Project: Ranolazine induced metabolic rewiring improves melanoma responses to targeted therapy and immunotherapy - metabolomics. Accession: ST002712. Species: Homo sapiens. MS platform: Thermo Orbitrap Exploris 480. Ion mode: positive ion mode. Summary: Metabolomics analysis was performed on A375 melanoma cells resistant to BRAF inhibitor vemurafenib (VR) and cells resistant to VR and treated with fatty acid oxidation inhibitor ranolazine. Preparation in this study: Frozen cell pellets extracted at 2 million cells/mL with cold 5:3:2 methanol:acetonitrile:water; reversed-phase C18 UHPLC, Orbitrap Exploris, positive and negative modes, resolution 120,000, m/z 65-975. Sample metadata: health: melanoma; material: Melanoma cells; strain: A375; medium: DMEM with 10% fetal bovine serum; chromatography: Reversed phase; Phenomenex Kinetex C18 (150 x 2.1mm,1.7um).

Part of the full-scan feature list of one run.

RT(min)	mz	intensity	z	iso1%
0.75	97.029	4.3e4	-	-
0.75	438.980	4.2e4	-	-
0.76	608.089	2.0e5	1	22
0.76	269.088	1.7e5	-	-
0.76	172.170	9.9e4	-	-
0.76	140.995	6.4e4	-	-
0.76	171.101	5.9e4	-	-
0.76	152.057	5.5e4	-	-
0.76	115.050	4.9e4	-	-
0.76	144.982	3.6e5	-	-
0.76	322.993	3.4e5	-	-
0.76	100.989	2.1e5	-	-
0.76	245.077	1.9e5	-	-
0.76	157.026	1.4e5	-	-
0.76	145.026	1.4e5	-	-
0.76	291.907	1.3e5	-	-
0.76	145.097	1.1e5	-	-
0.76	338.065	9.5e4	-	-
0.76	116.995	9.0e4	-	-
0.76	247.092	8.7e4	-	-
0.76	136.076	7.0e4	-	-
0.76	348.857	6.5e4	-	-
0.76	309.089	6.4e4	-	-
0.76	194.048	5.7e4	-	-
0.76	204.087	5.7e4	-	-
0.76	241.155	5.6e4	-	-
0.76	706.066	5.5e4	-	-
0.76	179.103	5.4e4	-	-
0.76	171.005	4.9e4	-	-
0.76	231.904	4.5e4	-	-
0.76	131.010	4.0e4	-	-
0.76	371.014	4.0e4	-	-
0.77	140.011	3.5e5	-	-
0.77	284.295	3.5e5	-	-
0.77	220.118	2.2e5	-	-
0.77	146.980	1.9e5	-	-
0.77	113.000	1.3e5	-	-
0.77	271.093	1.1e5	-	-
0.77	593.158	1.0e5	1	50
0.77	370.839	6.8e4	-	-
0.77	267.232	5.6e4	-	-
0.77	416.873	5.2e4	-	-
0.77	130.123	4.9e4	-	-
0.77	186.076	4.3e4	-	-
0.77	227.128	3.9e4	-	-
0.77	181.086	3.7e4	-	-
0.77	166.053	4.4e5	-	-
0.77	165.055	1.9e5	-	-
0.77	175.090	1.8e5	-	-
0.77	113.035	1.3e5	-	-
0.77	242.248	1.2e5	-	-
0.77	284.099	9.9e4	-	-
0.77	218.139	8.7e4	-	-
0.77	161.092	4.5e4	-	-
0.77	81.017	4.2e4	-	-
0.77	354.097	4.1e4	-	-
0.77	403.219	4.0e4	-	-
0.77	221.154	3.7e4	-	-
0.78	178.099	5.7e5	-	-
0.78	448.291	3.7e5	1	28
0.78	215.016	3.1e5	-	-
0.78	153.041	1.3e5	-	-
0.78	176.055	1.1e5	-	-
0.78	259.154	9.4e4	-	-
0.78	188.035	7.5e4	-	-
0.78	519.139	7.4e4	1	47
0.78	229.236	6.5e4	-	-
0.78	180.069	6.5e4	-	-
0.78	239.149	1.1e5	-	-
0.78	166.107	6.9e4	-	-
0.78	217.191	4.8e4	-	-
0.78	281.051	3.8e4	-	-
0.79	100.076	5.7e5	-	-
0.79	159.028	3.4e5	-	-
0.79	174.953	1.6e5	-	-
0.79	320.866	5.0e4	-	-
0.79	178.991	4.3e4	-	-
0.79	172.956	5.2e5	-	-
0.79	144.138	2.2e5	-	-
0.79	236.998	1.6e5	-	-
0.79	131.930	1.3e5	-	-
0.79	175.002	5.6e4	-	-
0.79	149.940	5.5e4	-	-
0.79	138.907	4.1e4	-	-
0.79	243.195	4.0e4	-	-
0.80	322.077	4.7e5	1	11
0.80	146.165	8.2e4	-	-
0.80	366.041	5.5e4	-	-
0.80	90.007	5.2e4	-	-
0.80	265.112	5.2e4	-	-
0.80	251.889	4.3e4	-	-
0.80	133.927	4.3e4	-	-
0.80	344.059	2.8e5	-	-
0.80	99.013	7.3e4	-	-
0.80	406.949	4.1e4	-	-
0.80	205.097	4.0e4	-	-
0.80	97.534	9.1e4	-	-
0.80	450.019	7.2e4	-	-
0.80	110.522	6.9e4	-	-
0.80	234.431	5.7e4	-	-
0.80	171.101	4.4e4	-	-
0.80	111.520	4.1e4	-	-
0.81	177.958	1.8e5	-	-
0.81	218.984	1.6e5	-	-
0.81	167.013	1.5e5	-	-
0.81	127.087	1.3e5	-	-
0.81	127.979	1.2e5	-	-
0.81	206.131	7.0e4	-	-
0.81	126.987	5.1e4	-	-
0.81	129.018	4.2e4	-	-
0.81	210.009	4.1e4	-	-
0.81	181.979	3.7e4	-	-
0.81	74.060	6.1e5	-	-
0.81	362.985	3.5e5	1	8
0.81	193.930	2.3e5	-	-
0.81	234.957	1.7e5	-	-
0.81	195.968	1.1e5	-	-
0.81	384.967	1.1e5	-	-
0.81	117.102	1.0e5	-	-
0.81	168.983	1.0e5	-	-
0.81	85.076	7.4e4	-	-
0.81	76.076	7.1e4	-	-
0.81	211.941	6.6e4	-	-
0.81	162.034	4.1e4	-	-
0.82	134.039	1.6e5	-	-
0.82	236.957	9.6e4	-	-
0.82	90.008	9.3e4	-	-
0.82	174.957	8.7e4	-	-
0.82	119.001	5.4e4	-	-
0.82	189.980	5.2e4	-	-
0.82	392.996	4.2e4	-	-
0.82	169.006	4.0e4	-	-
0.82	145.990	3.9e4	-	-
0.82	106.086	3.8e4	-	-
0.82	630.071	1.6e5	-	-
0.82	105.520	8.4e4	-	-
0.82	111.522	6.6e4	-	-
0.82	203.007	6.3e4	-	-
0.82	652.053	5.5e4	-	-
0.82	426.992	3.8e4	-	-
0.82	255.251	3.7e4	-	-
0.83	89.008	1.0e5	-	-
0.83	238.952	3.8e4	-	-
0.84	182.029	2.5e5	-	-
0.84	224.948	9.1e4	-	-
0.84	182.962	3.9e4	-	-
0.84	88.023	3.8e4	-	-
0.84	214.004	4.9e4	-	-
0.84	137.988	4.3e4	-	-
0.84	101.509	3.7e4	-	-
0.84	74.096	2.4e5	-	-
0.84	100.014	5.6e4	-	-
0.84	119.528	4.6e4	-	-
0.84	242.211	4.4e4	-	-
0.84	173.980	4.0e4	-	-
0.85	90.507	3.3e5	-	-
0.85	98.014	1.3e5	-	-
0.85	91.505	1.2e5	-	-
0.85	186.993	7.3e4	-	-
0.85	307.083	5.9e4	-	-
0.85	190.987	5.7e4	-	-
0.85	99.512	7.5e5	-	-
0.86	106.520	4.6e4	-	-
0.86	157.086	4.1e4	-	-
0.86	113.017	4.1e4	-	-
0.86	137.046	4.6e5	1	6
0.86	159.028	1.8e5	-	-
0.86	166.053	1.6e5	-	-
0.86	142.966	5.6e4	-	-
0.87	172.977	8.3e5	-	-
0.87	99.014	1.1e5	-	-
0.87	222.113	4.0e4	-	-
0.87	238.928	3.8e4	-	-
0.87	227.410	7.8e4	-	-
0.87	157.085	4.0e4	-	-
0.87	444.032	3.8e4	-	-
0.88	405.009	8.4e4	-	-
0.88	153.041	6.1e4	-	-
0.88	88.023	4.6e4	-	-
0.88	110.522	6.2e4	-	-
0.88	111.522	4.2e4	-	-
0.88	667.177	3.8e4	-	-
0.89	344.059	9.3e4	-	-
0.89	86.097	7.0e5	-	-
0.89	171.102	4.8e4	-	-
0.90	99.014	1.1e5	-	-
0.90	102.536	6.5e4	-	-
0.90	129.102	5.8e4	-	-
0.90	435.295	4.5e4	-	-
0.91	170.982	6.0e4	-	-
0.91	157.085	5.2e4	-	-
0.91	158.003	8.2e5	-	-
0.92	194.115	3.2e5	-	-
0.92	268.104	3.2e5	1	10
0.92	90.008	1.1e5	-	-
0.93	123.044	4.4e4	-	-
0.93	88.023	4.2e4	-	-
0.93	182.081	6.4e5	1	10
0.93	99.014	1.3e5	-	-
0.93	157.086	5.1e4	-	-
